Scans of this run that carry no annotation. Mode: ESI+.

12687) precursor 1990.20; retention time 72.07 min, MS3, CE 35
peak_mz,relative abundance [%]
1834.872,2
1883.726,11
1885.059,12
1921.535,4
1938.268,21
1944.999,24
1951.423,2
1953.245,19
1973.780,17
1981.133,2
1984.660,7
1988.499,100

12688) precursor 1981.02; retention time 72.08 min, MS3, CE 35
peak_mz,relative abundance [%]
1607.223,2
1745.902,2
1863.515,6
1879.722,12
1896.194,3
1898.183,7
1913.362,100
1918.396,13
1930.666,24
1935.374,18
1937.927,3
1943.884,6
1944.850,10
1946.094,2
1950.160,3
1952.079,43
1977.768,21

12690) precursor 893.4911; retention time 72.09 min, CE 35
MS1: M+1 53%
peak_mz,relative abundance [%]
261.255,14
405.349,56
423.453,56
566.818,14
581.078,100
617.065,19
633.598,21
779.814,43
856.650,36

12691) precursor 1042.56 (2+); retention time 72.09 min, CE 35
peak_mz,relative abundance [%]
1863.009,100
1902.569,37
1907.500,7
1928.463,6
1931.487,23
1933.944,10
1941.511,8
1942.410,46
1948.421,22
1949.343,18
1950.902,6
1956.707,37
1963.493,52
1964.095,79
1965.377,34
1967.196,55
1968.847,66
1969.453,23
1971.771,6
1972.392,13
1983.538,13
1985.235,6
1991.431,7
1992.881,16
1995.234,20
1997.319,19
1998.468,12
1999.268,52

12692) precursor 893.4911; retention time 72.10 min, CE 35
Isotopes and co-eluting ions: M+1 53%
peak_mz,relative abundance [%]
277.014,50
351.901,33
398.974,27
424.471,100
568.019,86
596.222,46
615.938,55
617.073,84
683.259,41
840.169,24
858.768,38

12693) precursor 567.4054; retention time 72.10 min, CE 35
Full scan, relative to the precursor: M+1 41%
peak_mz,relative abundance [%]
189.187,2
216.961,2
245.096,5
405.314,9
423.455,100
537.466,2
549.444,8

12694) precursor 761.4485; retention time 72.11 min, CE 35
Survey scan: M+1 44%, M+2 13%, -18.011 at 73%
peak_mz,relative abundance [%]
463.351,11
587.362,33
604.284,12
622.252,20
726.557,16
743.741,54
744.471,100

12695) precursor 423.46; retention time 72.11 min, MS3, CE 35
peak_mz,relative abundance [%]
149.172,54
160.892,100
175.001,42
177.262,81
189.174,69
205.422,52
227.171,52
273.197,91
367.457,62

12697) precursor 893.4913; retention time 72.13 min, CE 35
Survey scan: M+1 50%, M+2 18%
peak_mz,relative abundance [%]
274.033,51
281.711,14
359.188,14
408.779,47
424.408,87
506.505,39
655.571,29
776.759,60
876.203,49
879.897,100

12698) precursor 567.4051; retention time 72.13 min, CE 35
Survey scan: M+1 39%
peak_mz,relative abundance [%]
230.913,34
280.091,16
281.251,21
313.270,20
327.134,15
433.267,8
451.811,58
537.330,15
549.273,100

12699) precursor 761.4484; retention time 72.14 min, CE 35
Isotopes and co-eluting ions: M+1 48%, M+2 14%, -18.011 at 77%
peak_mz,relative abundance [%]
604.431,100
726.534,26

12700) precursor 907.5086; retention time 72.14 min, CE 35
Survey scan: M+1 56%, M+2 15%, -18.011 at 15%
peak_mz,relative abundance [%]
405.526,100

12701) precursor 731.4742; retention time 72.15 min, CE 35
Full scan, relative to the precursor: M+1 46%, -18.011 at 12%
peak_mz,relative abundance [%]
342.171,25
423.441,40
441.451,32
521.341,40
567.279,100
616.540,57
641.442,25
712.447,57
713.621,32
719.183,77

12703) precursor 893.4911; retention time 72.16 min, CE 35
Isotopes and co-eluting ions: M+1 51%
peak_mz,relative abundance [%]
423.475,45
582.696,35
600.275,100
618.258,43
660.756,42
764.174,44
778.727,28
876.554,86

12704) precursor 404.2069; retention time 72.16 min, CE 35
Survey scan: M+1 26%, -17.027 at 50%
peak_mz,relative abundance [%]
387.089,100

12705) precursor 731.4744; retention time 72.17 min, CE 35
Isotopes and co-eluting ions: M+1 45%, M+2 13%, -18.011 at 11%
peak_mz,relative abundance [%]
405.667,56
444.689,46
605.020,36
713.336,100

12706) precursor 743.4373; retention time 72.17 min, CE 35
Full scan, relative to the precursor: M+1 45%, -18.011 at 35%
peak_mz,relative abundance [%]
365.907,22
389.219,13
405.795,24
407.982,23
424.460,30
463.689,12
563.003,20
568.060,18
581.471,14
582.499,30
599.561,100
600.423,92
627.055,40
726.461,91
727.227,79

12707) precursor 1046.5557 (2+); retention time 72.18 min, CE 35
peak_mz,relative abundance [%]
1796.264,4
1848.596,2
1885.730,4
1919.009,5
1924.955,3
1939.350,5
1941.260,10
1952.416,52
1963.771,100
1968.987,21
1969.909,11
1972.960,11
1977.777,25
1984.542,2
1987.490,3
1988.528,90
1990.461,2
1993.447,4
1997.058,14

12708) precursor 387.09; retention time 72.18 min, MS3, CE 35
peak_mz,relative abundance [%]
265.227,78
344.031,100

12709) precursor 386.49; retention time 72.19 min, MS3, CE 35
peak_mz,relative abundance [%]
109.390,24
281.053,20
350.548,100

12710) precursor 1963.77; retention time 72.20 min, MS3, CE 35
peak_mz,relative abundance [%]
1707.159,4
1753.087,3
1800.596,3
1839.832,5
1845.491,13
1852.197,57
1853.849,18
1884.355,11
1891.171,6
1894.308,8
1899.768,4
1905.115,12
1909.246,32
1913.328,5
1914.282,25
1914.910,42
1919.420,13
1920.084,4
1926.899,45
1930.651,45
1936.458,36
1937.829,40
1942.057,100
1944.448,8
1949.316,18
1952.899,19
1954.327,4
1958.449,39

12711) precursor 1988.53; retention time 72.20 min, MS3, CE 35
peak_mz,relative abundance [%]
686.519,4
1758.496,58
1777.954,5
1808.124,14
1864.150,7
1895.609,17
1898.921,5
1902.351,10
1903.600,30
1910.090,10
1937.788,11
1938.406,84
1939.177,9
1940.806,31
1947.349,41
1951.122,87
1954.325,8
1956.785,6
1959.761,100
1961.552,6
1968.460,42
1970.746,55
1973.560,32
1975.362,5
1976.423,6
1978.070,53
1982.470,8
1984.018,31

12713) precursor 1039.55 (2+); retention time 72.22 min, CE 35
peak_mz,relative abundance [%]
1840.310,6
1867.101,10
1888.290,9
1917.741,11
1927.774,6
1930.658,36
1942.722,10
1945.656,46
1950.898,7
1953.650,7
1956.551,39
1958.457,32
1961.501,18
1962.766,7
1964.331,30
1966.348,7
1967.598,6
1969.322,6
1970.706,18
1981.601,6
1987.777,7
1988.455,13
1989.494,7
1992.302,100
1995.748,73
1996.507,35
1998.895,7
1999.742,9

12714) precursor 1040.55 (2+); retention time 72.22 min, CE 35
peak_mz,relative abundance [%]
645.119,8
1812.869,100
1859.300,16
1883.624,7
1889.174,27
1892.869,9
1895.392,18
1912.736,10
1914.513,27
1942.920,59
1949.391,81
1950.068,12
1955.909,7
1963.433,73
1969.933,16
1972.047,18
1976.228,24
1980.459,8
1982.084,43
1985.133,32
1986.951,40
1989.739,36
1991.659,52
1993.539,57
1994.670,10
1996.489,98
1997.804,11
1999.539,24

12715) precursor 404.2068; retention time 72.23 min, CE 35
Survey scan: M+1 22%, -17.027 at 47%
peak_mz,relative abundance [%]
387.061,100

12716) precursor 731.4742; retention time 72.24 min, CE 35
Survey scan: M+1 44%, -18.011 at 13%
peak_mz,relative abundance [%]
408.921,64
429.526,100
713.078,72

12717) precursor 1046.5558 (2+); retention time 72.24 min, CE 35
peak_mz,relative abundance [%]
1842.812,4
1846.101,7
1860.234,7
1886.630,14
1894.005,22
1910.838,4
1914.875,16
1921.971,7
1929.940,6
1935.251,8
1947.367,5
1951.254,9
1953.315,8
1957.984,38
1964.096,9
1964.713,8
1965.668,14
1966.493,100
1967.219,7
1968.625,75
1972.140,6
1975.771,9
1979.352,81
1983.915,5
1990.718,14
1993.898,19
1998.474,5
1999.365,45

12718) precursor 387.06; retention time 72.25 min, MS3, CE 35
peak_mz,relative abundance [%]
118.968,17
127.033,15
145.112,3
197.143,5
202.848,6
214.870,4
232.897,29
244.935,19
262.864,57
264.970,12
281.084,100
281.742,8
283.107,3
359.355,7
365.649,2
369.338,14

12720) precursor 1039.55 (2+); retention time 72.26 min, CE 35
peak_mz,relative abundance [%]
1785.812,19
1827.408,6
1837.697,10
1838.889,18
1851.851,32
1871.566,8
1884.741,14
1893.688,8
1912.540,8
1918.695,9
1936.328,21
1947.979,35
1954.926,6
1957.499,100
1960.666,6
1961.520,7
1963.322,15
1964.412,22
1965.991,8
1967.916,82
1973.353,62
1978.427,55
1983.487,10
1984.696,34
1988.841,5
1990.189,14
1991.711,32
1993.020,8

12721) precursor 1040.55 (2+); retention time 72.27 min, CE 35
peak_mz,relative abundance [%]
1876.494,17
1905.109,13
1912.468,13
1918.841,25
1929.362,14
1932.726,62
1941.405,15
1947.382,13
1950.711,33
1952.057,81
1955.603,33
1956.698,18
1960.636,32
1964.771,23
1965.985,72
1968.724,19
1971.672,31
1977.365,15
1979.132,32
1987.749,100
1988.577,23
1989.421,18
1990.208,48
1991.773,79
1992.427,24
1995.963,14
1998.740,80
1999.525,65

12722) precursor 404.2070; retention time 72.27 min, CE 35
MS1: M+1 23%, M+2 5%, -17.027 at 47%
peak_mz,relative abundance [%]
355.164,2
386.478,9
387.175,100

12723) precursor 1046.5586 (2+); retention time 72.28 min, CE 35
peak_mz,relative abundance [%]
401.875,3
1773.389,6
1781.451,4
1844.043,19
1910.897,11
1918.147,4
1919.251,16
1926.473,2
1937.504,3
1946.547,100
1952.851,34
1953.908,5
1961.003,10
1967.107,21
1969.003,3
1970.187,7
1977.443,2
1978.787,14
1980.650,3
1982.999,7
1985.533,31
1986.763,2
1997.974,4
1999.787,3

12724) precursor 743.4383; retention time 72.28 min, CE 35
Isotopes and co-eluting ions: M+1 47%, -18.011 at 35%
peak_mz,relative abundance [%]
424.927,22
446.481,41
472.819,100
499.265,30
601.026,22
623.446,27
708.459,27

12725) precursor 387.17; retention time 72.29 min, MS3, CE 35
peak_mz,relative abundance [%]
118.945,5
126.977,25
136.876,2
145.083,11
214.788,9
232.873,17
244.973,4
262.972,30
265.136,12
281.099,100
369.212,7

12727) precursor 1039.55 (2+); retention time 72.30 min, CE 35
peak_mz,relative abundance [%]
1787.978,8
1818.700,3
1838.802,3
1875.238,9
1885.899,3
1888.128,7
1916.899,2
1918.159,5
1922.815,100
1938.924,2
1953.962,3
1959.539,6
1964.921,2
1968.010,6
1970.393,15
1978.542,14
1988.979,2
1990.705,8
1992.091,2

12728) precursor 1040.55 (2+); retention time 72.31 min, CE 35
peak_mz,relative abundance [%]
1828.516,7
1874.888,39
1882.857,26
1889.726,12
1892.396,6
1915.008,21
1915.966,12
1918.416,11
1925.946,22
1929.390,13
1938.138,24
1949.256,27
1952.702,5
1954.889,13
1958.344,35
1964.746,59
1967.467,10
1969.009,11
1970.256,10
1977.476,100
1978.676,13
1979.839,21
1986.166,61
1988.283,15
1990.204,10
1991.861,28
1997.492,15
1999.978,82

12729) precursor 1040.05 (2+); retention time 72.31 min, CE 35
peak_mz,relative abundance [%]
1730.431,7
1801.464,2
1839.764,8
1880.375,3
1890.300,8
1902.486,6
1911.973,2
1917.802,13
1933.685,100
1934.428,6
1941.358,2
1941.983,2
1948.852,13
1951.955,7
1953.017,25
1954.228,23
1958.218,4
1964.413,15
1967.198,3
1972.400,3
1976.130,21
1984.079,10
1985.907,5
1987.640,2
1991.770,2
1993.242,8
1994.809,6
1996.822,3

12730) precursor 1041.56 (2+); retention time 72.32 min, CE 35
peak_mz,relative abundance [%]
1919.506,2
1931.975,3
1940.276,6
1941.628,8
1942.545,8
1950.071,14
1954.230,34
1956.535,3
1962.940,22
1968.760,14
1970.125,2
1971.130,2
1972.154,2
1973.824,39
1974.680,2
1978.069,11
1985.021,2
1986.245,3
1989.481,100
1990.298,3
1996.982,2
1998.239,8

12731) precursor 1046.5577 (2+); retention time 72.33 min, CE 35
peak_mz,relative abundance [%]
1719.694,24
1779.540,4
1853.525,100
1870.606,11
1893.675,3
1901.441,4
1917.505,7
1920.743,4
1936.242,9
1943.063,4
1948.095,3
1950.121,5
1954.835,7
1961.730,5
1963.896,10
1966.110,16
1969.012,12
1972.950,15
1977.708,8
1981.078,5
1982.832,9
1985.213,4
1986.571,5
1987.762,3
1992.074,84
1993.459,9
1997.554,37
1999.540,16

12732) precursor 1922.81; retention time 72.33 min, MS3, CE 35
peak_mz,relative abundance [%]
1397.113,5
1615.075,3
1829.734,5
1835.635,5
1852.515,2
1871.539,3
1877.440,5
1878.212,4
1894.514,5
1906.992,100
1910.883,3
1911.820,42
1913.065,18
1920.084,15

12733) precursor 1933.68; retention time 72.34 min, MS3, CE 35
peak_mz,relative abundance [%]
1654.522,5
1750.938,7
1775.090,4
1786.591,9
1800.709,5
1804.608,5
1817.447,7
1829.166,4
1846.669,26
1848.298,5
1853.092,4
1854.131,39
1862.792,16
1878.101,16
1882.925,9
1885.083,53
1888.038,7
1892.905,71
1894.743,19
1905.032,11
1908.197,6
1913.278,5
1918.786,29
1919.388,4
1921.335,88
1925.696,19
1927.030,10
1932.008,100

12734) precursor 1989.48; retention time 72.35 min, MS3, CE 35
peak_mz,relative abundance [%]
1703.271,4
1790.620,8
1852.409,15
1855.742,12
1868.809,4
1875.468,8
1876.373,6
1879.622,3
1883.262,4
1907.038,57
1922.903,23
1933.659,100
1936.418,14
1938.608,10
1942.517,4
1944.430,70
1947.790,10
1953.213,4
1954.500,23
1955.772,26
1956.910,5
1963.366,3
1969.420,37
1972.555,9
1973.438,4
1981.043,3
1986.574,4
1987.878,9

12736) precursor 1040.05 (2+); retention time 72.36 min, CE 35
peak_mz,relative abundance [%]
567.181,19
1722.453,16
1742.399,16
1789.181,15
1811.678,82
1835.157,27
1860.478,20
1862.242,79
1892.664,25
1894.807,12
1902.055,14
1911.410,15
1931.818,13
1948.554,25
1952.777,74
1954.862,75
1957.031,42
1968.601,42
1969.415,100
1970.284,85
1973.173,12
1977.344,95
1978.239,22
1981.332,77
1982.086,24
1986.507,74
1992.419,23
1996.501,13

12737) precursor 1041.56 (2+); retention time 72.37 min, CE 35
peak_mz,relative abundance [%]
1851.007,12
1857.725,8
1863.273,20
1867.184,8
1896.308,24
1901.813,7
1905.901,4
1918.199,6
1930.505,6
1938.780,6
1941.567,5
1952.082,7
1953.638,4
1958.362,49
1960.056,15
1964.955,100
1966.279,8
1969.834,11
1973.827,21
1976.193,12
1981.459,5
1987.829,4
1994.105,5
1995.300,11
1995.998,11
1997.377,11
1998.835,7
1999.964,60

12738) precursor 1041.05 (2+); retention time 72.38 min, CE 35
peak_mz,relative abundance [%]
907.238,5
1604.021,7
1732.160,14
1816.008,13
1852.368,11
1904.263,25
1905.524,50
1914.961,30
1923.051,7
1932.719,7
1936.388,71
1938.750,8
1947.568,20
1951.790,11
1953.277,7
1954.255,8
1963.455,54
1964.391,23
1965.217,8
1967.242,8
1977.173,7
1980.454,6
1985.636,6
1987.408,67
1988.281,7
1993.815,100
1996.377,12
1998.962,9

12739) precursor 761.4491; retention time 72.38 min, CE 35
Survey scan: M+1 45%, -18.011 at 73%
peak_mz,relative abundance [%]
281.035,76
384.351,40
539.611,100
548.652,25
589.955,66
743.031,82
744.169,66

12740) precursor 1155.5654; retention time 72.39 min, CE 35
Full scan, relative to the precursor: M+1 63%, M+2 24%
peak_mz,relative abundance [%]
960.083,100
989.698,57
1046.377,53

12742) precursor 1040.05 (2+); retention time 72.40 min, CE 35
peak_mz,relative abundance [%]
447.032,2
907.274,5
1138.868,2
1775.112,6
1801.749,2
1839.488,10
1853.053,2
1865.809,12
1880.828,17
1887.178,5
1888.496,11
1901.406,8
1911.038,6
1913.812,21
1915.251,4
1917.375,4
1925.601,2
1958.827,3
1962.567,4
1974.722,3
1977.161,21
1979.282,100
1986.190,5
1990.644,10
1992.198,21
1994.390,3
1995.989,2
1999.212,2

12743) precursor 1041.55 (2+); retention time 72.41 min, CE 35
peak_mz,relative abundance [%]
859.558,5
1794.675,7
1830.235,7
1855.515,8
1880.607,42
1892.636,6
1894.752,6
1904.382,46
1916.262,25
1924.295,13
1927.233,13
1937.520,6
1939.892,16
1949.469,6
1954.164,46
1961.672,65
1963.247,6
1964.848,14
1969.724,7
1978.094,100
1980.596,92
1982.075,8
1987.512,20
1992.231,31
1994.019,70
1995.580,19
1997.852,22
1999.932,9

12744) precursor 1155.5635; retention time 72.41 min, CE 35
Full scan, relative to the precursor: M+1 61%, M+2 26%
peak_mz,relative abundance [%]
688.291,47
1112.158,100

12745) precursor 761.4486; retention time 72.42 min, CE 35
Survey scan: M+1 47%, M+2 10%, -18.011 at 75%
peak_mz,relative abundance [%]
473.180,92
557.734,86
576.588,22
622.718,48
645.362,100
685.385,71
701.519,47

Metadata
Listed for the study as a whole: food metagenome, blank sample
Mass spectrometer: LTQ-FT (Thermo Fisher Scientific)
Run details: organism: food metagenome; food: Tofu
Dataset: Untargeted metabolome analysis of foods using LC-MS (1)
